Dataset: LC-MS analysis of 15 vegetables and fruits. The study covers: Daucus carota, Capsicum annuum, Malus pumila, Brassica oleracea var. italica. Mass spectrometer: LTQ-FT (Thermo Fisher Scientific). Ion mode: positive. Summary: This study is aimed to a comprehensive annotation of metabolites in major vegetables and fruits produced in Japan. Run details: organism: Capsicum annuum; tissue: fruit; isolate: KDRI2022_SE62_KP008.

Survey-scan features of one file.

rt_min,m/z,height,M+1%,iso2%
13.02,705.182,2.7e5,30,-
13.09,490.176,1.1e6,18,-
13.09,723.194,6.2e5,26,15
13.09,458.186,5.9e5,-,-
13.14,381.079,1.6e6,14,7
13.14,360.149,6.7e5,14,-
13.14,504.191,4.8e5,-,-
13.24,593.191,4.9e5,23,-
13.33,335.063,3.6e5,-,-
13.46,193.070,7.9e5,8,-
13.46,385.133,3.9e5,-,-
13.53,263.016,7.4e5,8,7
13.53,287.123,6.3e5,-,-
13.75,175.107,4.1e5,-,-
13.89,348.070,1.6e6,-,-
13.89,325.043,5.6e5,-,-
13.96,613.158,8.5e6,27,12
13.96,440.175,2.4e6,21,-
13.96,308.091,1.9e6,-,-
13.96,307.083,1.9e6,22,-
13.96,708.255,1.2e6,-,-
13.96,468.128,5.5e5,-,-
13.96,762.265,5.3e5,-,-
13.96,546.202,5.1e5,-,-
13.96,332.133,4.7e5,-,-
13.96,724.285,4.1e5,-,-
13.96,442.121,3.6e5,-,-
13.96,384.150,3.5e5,-,-
13.96,340.123,2.9e5,-,-
13.96,677.020,2.9e5,-,-
13.96,675.749,2.8e5,-,-
13.96,280.139,2.8e5,-,-
13.96,298.149,2.6e5,-,-
14.02,268.104,2.7e5,-,-
15.12,230.990,5.5e5,8,-
15.26,438.979,4.2e5,15,11
15.26,210.060,4.0e5,7,-
15.31,631.006,3.3e5,24,13
15.36,193.034,4.8e5,6,-
20.27,348.070,7.5e5,-,-
20.34,308.090,9.3e5,-,-
20.49,374.107,1.0e6,18,3
20.49,193.034,5.5e5,-,-
21.63,307.083,1.3e6,24,-
21.63,613.158,1.2e6,25,13
24.41,182.081,6.4e5,10,-
24.84,268.103,1.1e6,10,-
26.51,538.126,3.7e5,23,-
26.60,308.196,3.5e5,-,-
27.02,424.180,3.8e5,19,4
29.14,485.212,3.6e5,24,-
29.32,166.086,1.4e6,10,-
29.32,207.112,3.6e5,-,-
29.32,474.254,3.2e5,15,-
29.45,482.201,8.1e5,24,5
30.75,251.139,1.4e6,14,1
31.21,455.213,6.9e5,22,4
31.39,729.828,3.5e5,79,-
31.74,940.755,3.6e5,145,-
32.34,514.287,6.1e5,27,-
32.82,585.324,4.8e5,29,6
32.89,298.096,7.6e5,11,-
33.06,448.193,2.6e5,21,-
33.16,787.686,3.4e5,123,-
33.50,713.358,2.9e5,76,-
33.59,439.218,2.1e6,23,4
33.59,599.160,2.7e5,25,7
33.69,861.153,3.5e5,-,-
33.69,861.354,3.2e5,-,-
33.69,717.628,2.7e5,124,-
33.94,535.191,1.3e6,27,-
34.10,205.097,3.2e6,13,-
34.10,409.186,1.1e6,26,-
34.10,188.070,7.7e5,10,-
34.18,547.191,8.1e5,31,-
34.46,613.176,2.6e5,33,-
34.54,690.787,1.3e6,69,-
34.54,828.743,1.2e6,11,-
34.54,828.943,1.1e6,6,-
34.54,690.621,1.0e6,123,-
34.54,828.542,9.3e5,30,-
34.54,829.144,7.8e5,-,-
34.54,690.454,4.8e5,58,-
34.54,829.344,4.8e5,-,-
34.54,828.341,4.7e5,-,-
34.70,265.154,5.1e5,14,-
34.79,469.229,4.5e5,22,5
35.16,780.119,3.4e5,-,-
35.16,780.319,3.1e5,-,-
35.16,779.919,2.8e5,21,-
35.53,611.160,4.0e5,28,-
35.80,1043.769,1.4e6,13,-
35.80,1043.518,1.3e6,87,-
35.80,1044.273,7.4e5,-,-
35.80,1043.267,5.9e5,-,-
35.89,1029.269,1.0e6,-,-
35.89,1029.019,8.5e5,-,-
35.89,1029.770,5.2e5,-,-
35.89,1028.767,4.6e5,-,-
35.89,550.192,2.7e5,28,-
35.98,583.165,5.9e5,29,6
36.08,399.165,2.9e5,22,-
36.35,743.203,3.1e5,36,-
36.58,1229.273,2.7e5,-,-
36.58,1229.611,2.7e5,-,-
36.58,922.456,2.7e5,-,-
36.58,922.205,2.6e5,72,-
36.65,448.254,6.5e5,24,-
36.80,748.899,2.8e5,-,-
36.80,467.118,2.8e5,25,-
36.90,611.160,7.3e5,29,-
36.98,581.150,4.0e5,27,-
37.27,595.166,7.1e5,30,-
37.27,217.154,2.8e5,-,-
37.82,581.150,4.4e5,29,7
37.91,675.319,8.4e5,33,8
37.99,547.199,3.8e5,25,5
37.99,542.244,2.8e5,25,-
38.80,565.155,7.0e5,29,-
39.36,387.201,1.0e6,22,-
39.44,565.155,3.4e5,27,-
40.12,565.155,6.7e5,29,5
40.20,387.201,6.2e5,21,-
40.53,706.234,4.3e5,38,10
40.62,846.081,3.5e5,-,-
40.62,846.749,3.0e5,-,-
41.03,569.320,1.4e6,61,-
41.20,724.289,4.5e5,37,17
41.28,304.121,4.9e5,14,-
41.34,279.170,3.7e5,15,-
41.91,636.242,3.5e5,29,-
41.99,743.202,1.3e6,35,10
42.42,599.196,5.0e5,30,-
42.59,286.110,6.9e5,16,4
42.59,620.327,4.8e5,33,7
42.66,333.167,7.5e5,14,-
42.73,540.243,3.1e5,31,-
42.92,342.212,4.0e5,14,-
42.92,370.243,3.9e5,20,3
43.25,581.149,7.6e5,28,7
43.40,315.102,9.2e5,27,-
43.40,629.197,2.7e5,-,-
43.68,848.427,7.7e5,46,14
43.82,907.380,3.6e5,42,14
43.87,458.274,1.5e6,26,5
43.93,839.391,4.9e6,42,13
43.93,677.338,1.5e6,35,9
43.93,856.416,3.9e5,44,-
43.93,821.381,2.8e5,41,12
44.04,829.202,6.3e6,39,12
44.68,841.349,4.4e5,47,-
44.99,763.338,4.6e6,39,12
44.99,942.417,2.7e6,46,13
44.99,411.113,3.3e5,17,-
45.03,925.392,7.6e6,46,16
45.03,591.177,1.5e6,22,6
45.03,317.211,1.2e6,22,-
45.03,907.380,1.1e6,45,15
45.03,497.274,8.1e5,28,6
45.03,745.327,6.8e5,40,12
45.03,299.200,6.5e5,20,-
45.03,335.221,3.3e5,19,-
45.03,727.317,3.0e5,38,9
45.03,583.275,3.0e5,30,-
45.03,889.371,2.9e5,49,15
45.03,565.264,2.7e5,29,-
45.14,1226.620,7.7e5,62,28
45.32,479.264,7.9e5,28,6
45.32,948.481,6.4e5,51,16
45.32,1205.545,6.2e5,58,23
45.32,777.427,5.6e5,43,12
45.32,759.416,4.1e5,44,10
45.32,631.369,3.0e5,31,-
45.37,461.253,5.2e5,27,-
45.42,286.111,5.5e5,14,4
45.54,306.137,1.1e6,13,-
45.61,667.150,1.0e7,33,9
45.61,1333.300,3.9e5,67,30
45.68,808.321,4.0e5,-,-
45.68,1388.676,3.2e5,76,29
45.74,288.126,2.3e6,14,5
45.74,1117.527,4.1e5,57,19
45.74,329.152,3.4e5,15,-
45.79,908.484,7.7e5,50,15
45.79,761.322,2.9e5,-,-
45.79,923.375,2.7e5,43,-
46.16,306.137,9.6e5,14,4
46.21,350.149,2.7e5,22,-
46.41,1226.618,1.1e6,67,27
46.41,921.468,5.3e5,43,14
46.41,365.086,5.1e5,19,-
46.41,382.113,3.6e5,23,-
46.45,1349.590,4.7e5,64,29
46.45,575.182,3.1e5,24,-
46.49,1203.528,2.1e6,59,24
46.49,775.411,1.6e6,43,13
46.49,1220.555,5.6e5,65,24
46.49,613.359,5.2e5,34,8
46.49,757.400,4.4e5,45,-
46.49,1185.521,3.6e5,61,34
